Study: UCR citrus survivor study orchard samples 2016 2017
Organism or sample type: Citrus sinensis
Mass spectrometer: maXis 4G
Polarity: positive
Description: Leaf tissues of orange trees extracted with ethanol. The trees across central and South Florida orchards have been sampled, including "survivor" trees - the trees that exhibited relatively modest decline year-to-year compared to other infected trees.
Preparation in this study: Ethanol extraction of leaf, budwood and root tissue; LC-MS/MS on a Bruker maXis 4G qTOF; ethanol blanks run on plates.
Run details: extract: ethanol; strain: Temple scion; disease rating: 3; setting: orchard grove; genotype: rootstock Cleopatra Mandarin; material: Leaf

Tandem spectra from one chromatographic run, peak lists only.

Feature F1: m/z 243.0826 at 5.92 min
strong (>30%): 175.036 189.054 227.069
medium (5-30%): 80.949 106.932 113.960 131.974 154.989 161.039 176.035 177.051 196.036 203.035 203.106 206.983 212.044 217.080 229.077 231.930 232.075 232.095 239.934

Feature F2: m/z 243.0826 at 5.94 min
strong (>30%): 85.067 95.079 147.040 149.981 175.039 185.050 187.039 188.068 189.050 209.086 210.072 227.068 241.075
medium (5-30%): 134.005 141.066 169.016 199.037 203.050 208.928 225.090 230.935 235.049

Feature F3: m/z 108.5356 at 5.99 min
strong (>30%): 86.018 86.975 87.001

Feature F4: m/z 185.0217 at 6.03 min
strong (>30%): 115.004 124.975 126.054 128.060 129.070 142.933 143.992 144.983 152.029 157.064 160.918 164.038 165.920 170.042 174.960 174.983 175.983 176.052 179.046 179.980 182.051
medium (5-30%): 159.967

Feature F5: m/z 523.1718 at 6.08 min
strong (>30%): 265.082
medium (5-30%): 266.085 281.078 299.086
weak (<5%): 259.094 265.004 267.089 280.078 282.083 283.090 288.079 296.081 300.089 306.107 399.116 507.492 510.506

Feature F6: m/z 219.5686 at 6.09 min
strong (>30%): 139.011 164.012 167.034 176.041 184.025 188.049 192.978 193.048 195.011 196.980 197.014 197.054 201.162 208.044 215.014 215.070
medium (5-30%): 83.048 121.103 134.987 153.938 159.118 207.038

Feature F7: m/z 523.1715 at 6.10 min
strong (>30%): 265.082
medium (5-30%): 259.093 260.098 266.083 281.076 287.075 299.085 401.114 416.116
weak (<5%): 205.047 217.056 241.090 261.098 262.103 282.084 296.077 333.061 334.067 392.112 410.117 521.157 521.655

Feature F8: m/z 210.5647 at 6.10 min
strong (>30%): 176.040 185.046 194.051 208.060
medium (5-30%): 128.060 157.050 158.032 167.037 188.049 197.057 199.057
weak (<5%): 139.042 155.062 155.084 156.026 162.043 179.045 185.232 196.222 200.046 200.073 205.050

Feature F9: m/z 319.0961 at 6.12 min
strong (>30%): 259.095 281.078 287.075 296.079 305.085
medium (5-30%): 217.049 243.064 278.070 299.084 306.088 315.049 317.091
weak (<5%): 176.041 185.047 194.051 226.062 241.083 287.032 287.303 297.053 297.075 307.080

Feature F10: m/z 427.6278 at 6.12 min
strong (>30%): 296.080 416.119 425.129
medium (5-30%): 189.055 217.044 226.064 229.049 241.083 259.096 278.068 287.076 305.084 315.053 333.065 361.063 379.065 407.116 417.124
weak (<5%): 185.049 205.048 288.077 334.069

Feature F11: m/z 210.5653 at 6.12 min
strong (>30%): 176.040 185.047 194.051
medium (5-30%): 129.068 157.053 158.029 167.034 176.016 187.047 197.057 200.046 208.061
weak (<5%): 128.068 147.024 156.027 181.061 185.006 186.049 187.075 199.057 205.043 209.062

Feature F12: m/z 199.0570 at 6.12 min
strong (>30%): 174.969 176.042 185.043
medium (5-30%): 102.074 125.002 139.084 148.042 156.052 156.079 158.029 167.035 172.030 176.189 176.976 180.801 181.060 194.049 197.058 199.054
weak (<5%): 172.049 174.069 186.193

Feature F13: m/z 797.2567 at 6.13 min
strong (>30%): 281.078 299.088
medium (5-30%): 282.082 300.093 539.168 540.171
weak (<5%): 259.094 283.086 287.076 296.079 322.104 416.117 536.154 536.659

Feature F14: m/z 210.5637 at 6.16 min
strong (>30%): 167.035 176.043 185.044 208.062
medium (5-30%): 84.959 125.984 133.043 133.976 149.011 151.032 153.066 155.018 156.024 157.066 170.960 186.959 194.051 197.054 199.056 201.056 201.945 206.044

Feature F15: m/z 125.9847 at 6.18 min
strong (>30%): 84.959
medium (5-30%): 84.928 120.993 121.098
weak (<5%): 100.024

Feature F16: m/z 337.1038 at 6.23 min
strong (>30%): 337.108
medium (5-30%): 81.069 103.075 116.982 158.041 187.001 187.047 195.101 217.159 235.167 272.891 281.886 298.794 302.004 308.904 308.994 318.915 326.887 334.958
weak (<5%): 248.943 296.862 312.936

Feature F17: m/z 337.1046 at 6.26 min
strong (>30%): 337.104
medium (5-30%): 100.973 159.122 175.040 192.938 201.042 217.064 220.086 248.001 292.949 295.053 297.074 297.893 299.903 303.033 307.377 309.906 313.023 314.982 319.912 323.918 326.892

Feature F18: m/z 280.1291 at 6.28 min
strong (>30%): 280.132
medium (5-30%): 83.023 85.068 107.045 163.020 169.053 170.959 171.173 178.047 193.947 208.017 214.949 224.088 246.927 248.118 256.019 260.876 264.023 267.076 269.098

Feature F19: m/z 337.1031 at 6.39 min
strong (>30%): 337.103
medium (5-30%): 119.080 195.101 213.073 229.088 255.061 272.916 291.222 294.919 304.081 304.937 308.905 308.953 309.152 312.920 329.222 333.082 335.214
weak (<5%): 213.816 234.910 275.121 307.126

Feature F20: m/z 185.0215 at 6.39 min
strong (>30%): 84.961 98.985 117.970 119.959 124.892 133.980 143.087 143.996 149.034 157.066 158.962 161.036 164.115 170.043 172.967 173.031 179.044 179.091
medium (5-30%): 113.038

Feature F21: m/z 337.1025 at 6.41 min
strong (>30%): 337.102
medium (5-30%): 119.091 223.145 229.087 230.048 243.097 245.109 255.892 258.930 260.105 276.909 277.187 277.944 286.925 291.910 292.955 308.904 311.045 320.901 324.106 335.123 335.221

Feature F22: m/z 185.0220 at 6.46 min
strong (>30%): 142.959 142.992 157.977 160.971 161.014 161.035 163.961 164.046 165.018 166.023 167.141 170.041 172.967 179.045 179.959 181.064 182.058
medium (5-30%): 144.976

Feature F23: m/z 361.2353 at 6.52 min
strong (>30%): 361.236
medium (5-30%): 143.107 183.100 184.095 215.105 234.238 246.263 259.155 259.172 260.907 274.992 290.904 308.906 310.904 313.164 318.146 319.169 337.064 337.894 338.906 356.920 359.246

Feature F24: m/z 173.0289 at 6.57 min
strong (>30%): 150.012
medium (5-30%): 104.017 122.004 124.010 131.060 131.999 150.963 155.114 168.064 170.024

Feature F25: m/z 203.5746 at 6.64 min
strong (>30%): 178.056 187.062 190.065
medium (5-30%): 95.085 132.014 149.026 157.053 159.039 160.117 171.973 178.146 179.059 180.789 180.858 186.056 189.782 192.242 192.882 194.071 197.057 199.073 201.075

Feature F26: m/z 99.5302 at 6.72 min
strong (>30%): 99.533
medium (5-30%): 96.007 97.996

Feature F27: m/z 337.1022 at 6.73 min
strong (>30%): 335.122 337.102
medium (5-30%): 177.036 182.046 225.155 229.084 285.241 294.799 294.908 297.931 306.090 306.936 308.918 312.921 313.032 327.223 329.883 334.029
weak (<5%): 177.056 202.077 267.179 328.219

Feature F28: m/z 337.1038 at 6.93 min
strong (>30%): 337.106
medium (5-30%): 109.075 132.986 156.185 163.012 173.096 189.889 201.091 202.942 214.928 230.081 237.091 239.954 250.940 254.059 294.923 304.895 308.903 310.919 314.808 325.824 331.217

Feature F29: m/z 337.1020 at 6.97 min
strong (>30%): 337.103
medium (5-30%): 151.051 172.953 207.060 229.083 243.863 266.107 282.857 285.056 290.897 294.076 299.932 303.038 309.824 312.935 313.910 314.927 315.089 317.913 332.776 333.078 335.267

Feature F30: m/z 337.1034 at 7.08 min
strong (>30%): 337.103
medium (5-30%): 99.981 184.942 216.999 260.922 267.088 268.952 274.893 305.675 306.960 317.169 326.933 330.928 335.146
weak (<5%): 212.912 231.094
